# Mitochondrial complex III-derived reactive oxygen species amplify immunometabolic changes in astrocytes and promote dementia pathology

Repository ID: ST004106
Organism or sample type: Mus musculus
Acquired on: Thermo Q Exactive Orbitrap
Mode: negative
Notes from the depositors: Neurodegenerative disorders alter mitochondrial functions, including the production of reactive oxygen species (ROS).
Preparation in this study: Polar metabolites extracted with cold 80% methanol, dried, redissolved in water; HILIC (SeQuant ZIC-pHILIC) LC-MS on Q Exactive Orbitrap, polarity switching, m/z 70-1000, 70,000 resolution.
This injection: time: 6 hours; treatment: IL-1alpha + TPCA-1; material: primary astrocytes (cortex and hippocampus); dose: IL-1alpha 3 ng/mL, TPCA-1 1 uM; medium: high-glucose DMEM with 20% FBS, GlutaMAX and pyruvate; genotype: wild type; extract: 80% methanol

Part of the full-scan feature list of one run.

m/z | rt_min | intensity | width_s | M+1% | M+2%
159.102 | 8.99 | 3.3e4 | 6 | - | -
264.100 | 8.99 | 2.8e4 | 12 | - | -
370.112 | 8.99 | 2.7e4 | 11 | - | -
203.056 | 9.01 | 1.1e5 | 21 | - | -
443.131 | 9.01 | 7.6e4 | 17 | 35 | -
278.043 | 9.01 | 6.6e4 | 18 | - | -
324.075 | 9.01 | 6.4e4 | 20 | - | -
244.056 | 9.01 | 6.0e4 | 21 | - | -
238.025 | 9.01 | 4.6e4 | 21 | - | -
524.108 | 9.01 | 3.8e4 | 20 | - | -
272.054 | 9.01 | 3.5e4 | 21 | - | -
382.111 | 9.01 | 3.1e4 | 10 | - | -
261.046 | 9.03 | 1.5e5 | 22 | - | -
404.081 | 9.03 | 1.3e5 | 22 | - | -
344.060 | 9.03 | 1.0e5 | 11 | 21 | 22
282.033 | 9.03 | 7.8e4 | 11 | - | -
202.048 | 9.03 | 6.4e4 | 17 | - | -
465.112 | 9.03 | 5.7e4 | 9 | - | -
426.063 | 9.03 | 4.6e4 | 14 | - | -
307.084 | 9.03 | 3.3e4 | 6 | - | -
405.104 | 9.03 | 2.9e4 | 18 | - | -
141.004 | 9.03 | 2.8e4 | 21 | - | -
171.077 | 9.03 | 2.7e4 | 16 | - | -
115.040 | 9.05 | 3.9e5 | 170 | - | -
231.036 | 9.05 | 1.9e5 | 23 | 15 | 14
153.017 | 9.05 | 1.8e5 | 22 | - | -
261.059 | 9.05 | 1.7e5 | 21 | - | -
403.057 | 9.05 | 1.7e5 | 25 | 36 | 31
277.033 | 9.05 | 1.0e5 | 22 | - | -
226.083 | 9.05 | 1.0e5 | 10 | - | -
403.070 | 9.05 | 9.9e4 | 11 | - | -
344.072 | 9.05 | 9.8e4 | 22 | - | -
159.015 | 9.05 | 8.3e4 | 26 | - | -
213.025 | 9.05 | 8.1e4 | 22 | - | -
485.062 | 9.05 | 5.6e4 | 10 | - | -
323.065 | 9.05 | 5.6e4 | 21 | - | -
138.031 | 9.05 | 5.4e4 | 65 | - | -
222.070 | 9.05 | 4.9e4 | 21 | - | -
215.022 | 9.05 | 4.8e4 | 21 | - | -
284.051 | 9.05 | 4.8e4 | 23 | - | -
300.025 | 9.05 | 4.4e4 | 10 | - | -
464.089 | 9.05 | 4.2e4 | 25 | - | -
360.034 | 9.05 | 4.0e4 | 23 | - | -
313.026 | 9.05 | 3.9e4 | 22 | - | -
216.013 | 9.05 | 3.0e4 | 122 | - | -
242.079 | 9.05 | 2.9e4 | 7 | - | -
425.053 | 9.05 | 2.7e4 | 7 | - | -
298.033 | 9.05 | 2.7e4 | 10 | - | -
169.098 | 9.05 | 2.6e4 | 27 | - | -
137.035 | 9.07 | 2.4e5 | 16 | - | -
306.968 | 9.07 | 1.2e5 | 12 | - | -
185.022 | 9.07 | 9.9e4 | 10 | - | -
305.054 | 9.07 | 5.1e4 | 11 | - | -
377.089 | 9.07 | 3.4e4 | 6 | - | -
197.045 | 9.07 | 3.2e4 | 76 | - | -
359.023 | 9.07 | 3.2e4 | 15 | - | -
361.007 | 9.07 | 2.8e4 | 10 | - | -
299.073 | 9.07 | 2.5e4 | 12 | - | -
175.072 | 9.09 | 3.7e4 | 11 | - | -
150.023 | 9.09 | 2.6e4 | 10 | - | -
190.044 | 9.13 | 8.6e4 | 16 | - | -
110.036 | 9.13 | 2.5e4 | 58 | - | -
168.078 | 9.18 | 1.4e5 | 14 | - | -
75.009 | 9.20 | 3.9e5 | 102 | - | -
425.040 | 9.20 | 1.0e5 | 31 | - | -
134.895 | 9.22 | 3.5e4 | 39 | - | -
173.093 | 9.26 | 2.7e5 | 14 | 9 | -
193.013 | 9.26 | 2.9e4 | 17 | - | -
114.031 | 9.29 | 1.6e5 | 21 | - | -
299.048 | 9.29 | 1.0e5 | 17 | 20 | -
507.042 | 9.29 | 3.9e4 | 31 | - | -
102.056 | 9.31 | 2.9e5 | 26 | - | -
234.976 | 9.31 | 1.8e5 | 7 | - | -
231.978 | 9.31 | 1.7e5 | 5 | 21 | -
236.971 | 9.31 | 6.7e4 | 5 | - | -
145.062 | 9.31 | 6.6e4 | 12 | - | -
220.032 | 9.31 | 4.6e4 | 16 | - | -
140.010 | 9.31 | 4.5e4 | 27 | - | -
254.948 | 9.31 | 4.1e4 | 10 | - | -
485.047 | 9.31 | 3.6e4 | 22 | - | -
320.971 | 9.31 | 3.4e4 | 30 | - | -
154.947 | 9.31 | 3.0e4 | 14 | - | -
98.967 | 9.31 | 2.6e4 | 40 | - | -
172.958 | 9.33 | 3.5e5 | 20 | - | -
232.924 | 9.33 | 6.0e4 | 9 | - | -
158.034 | 9.33 | 4.6e4 | 18 | - | -
173.957 | 9.33 | 3.2e4 | 18 | - | -
239.040 | 9.35 | 2.0e5 | 20 | 6 | -
171.066 | 9.35 | 1.4e5 | 23 | 9 | -
381.051 | 9.35 | 9.8e4 | 17 | - | -
157.026 | 9.35 | 7.7e4 | 14 | - | -
323.095 | 9.35 | 4.4e4 | 16 | - | -
214.995 | 9.35 | 2.8e4 | 18 | - | -
276.995 | 9.35 | 2.7e4 | 17 | - | -
370.140 | 9.37 | 3.0e5 | 9 | - | -
323.083 | 9.37 | 2.9e5 | 17 | 18 | 12
263.062 | 9.37 | 2.6e5 | 14 | 12 | 13
241.093 | 9.37 | 2.3e5 | 16 | 12 | -
285.045 | 9.37 | 1.2e5 | 16 | - | -
216.099 | 9.37 | 9.5e4 | 14 | - | -
